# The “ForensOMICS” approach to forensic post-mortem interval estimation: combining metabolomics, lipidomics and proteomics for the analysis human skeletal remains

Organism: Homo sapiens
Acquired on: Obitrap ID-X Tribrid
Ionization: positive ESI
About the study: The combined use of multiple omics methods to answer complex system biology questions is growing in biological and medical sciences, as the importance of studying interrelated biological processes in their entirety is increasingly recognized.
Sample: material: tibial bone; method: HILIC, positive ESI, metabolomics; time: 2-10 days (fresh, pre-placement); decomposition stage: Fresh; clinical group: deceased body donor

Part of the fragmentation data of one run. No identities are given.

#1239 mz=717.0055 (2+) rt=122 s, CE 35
131.0697:13 133.0852:100 173.4594:73 175.0955:8 177.1113:48 199.1239:13 221.1374:28 283.1737:9 341.3402:13 353.2162:11 385.3678:11 943.5703:10 1124.8180:8 1388.9741:19

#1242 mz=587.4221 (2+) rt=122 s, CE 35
117.0903:18 133.0852:100 147.3489:21 147.3586:25 173.4578:20 173.4648:15 177.1111:58 199.1237:27 221.1374:19 285.2789:24 579.4102:26 697.4399:17 937.6812:17 1046.4865:14

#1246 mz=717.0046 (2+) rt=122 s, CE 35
131.0695:7 133.0852:100 134.0882:7 165.6724:7 173.4577:37 173.4667:12 177.1113:34 397.2431:7 413.2646:6 470.3438:7 718.5256:7 721.7418:6 1388.9689:21 1389.9705:26

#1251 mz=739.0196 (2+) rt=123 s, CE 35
131.0695:10 133.0852:96 173.4596:100 177.1113:59 199.1240:10 221.1372:35 283.1733:10 315.9776:9 966.8843:10 1080.7853:10 1087.7562:11 1432.9958:13 1437.9680:10 1438.9633:12

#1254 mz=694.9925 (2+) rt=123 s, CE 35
123.8890:9 128.8540:9 133.0851:100 148.2989:9 173.4592:82 177.1110:51 221.1373:29 283.2624:18 432.8654:13 507.9529:17 536.5034:13 679.4077:19 1128.8447:14 1346.9510:16

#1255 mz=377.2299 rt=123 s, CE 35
92.9028:10 247.2223:11 359.2184:25 377.2295:100

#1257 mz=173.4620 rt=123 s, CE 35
53.6034:7 54.5332:7 54.8796:8 65.4568:7 73.2302:7 83.5511:7 98.1135:8 115.1062:7 117.5005:8 123.6657:8 134.6109:9 173.4612:100

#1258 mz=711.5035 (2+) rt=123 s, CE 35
133.0852:100 134.0886:32 173.4627:92 177.1113:47 178.1144:18 221.1374:18 704.9948:25 713.5088:43 713.9930:29 714.5344:17 965.5479:25 1009.5714:17 1189.8008:19 1233.8203:26

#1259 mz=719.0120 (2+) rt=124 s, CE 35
131.0692:7 133.0852:48 143.6802:6 144.7491:7 173.4612:100 176.9029:7 177.1111:22 201.9326:8 221.1381:18 283.2618:14 320.3482:7 506.2318:9 719.0117:9 963.1661:8

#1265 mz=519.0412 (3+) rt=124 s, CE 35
133.0852:100 155.0980:8 173.4618:48 177.1112:63 199.1242:22 221.1375:33 243.1509:10 265.1634:14 309.1894:8 341.3400:9 353.2163:9 503.3069:7 635.3839:9 769.5386:8

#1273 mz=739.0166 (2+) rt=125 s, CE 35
133.0852:100 173.4562:73 173.4659:59 177.1111:39 221.1373:30 281.1060:20 341.3391:24 393.4922:18 458.2065:19 829.2339:18 831.4442:18 1154.8805:21 1213.8562:19 1432.9902:30

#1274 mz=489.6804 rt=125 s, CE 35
73.0279:38 89.0592:100 95.0510:30 97.9669:33 97.9712:28 112.1085:31 129.9252:33 133.0852:92 135.8819:42 155.0977:39 163.9028:34 177.1117:41 204.0206:32 470.9703:35
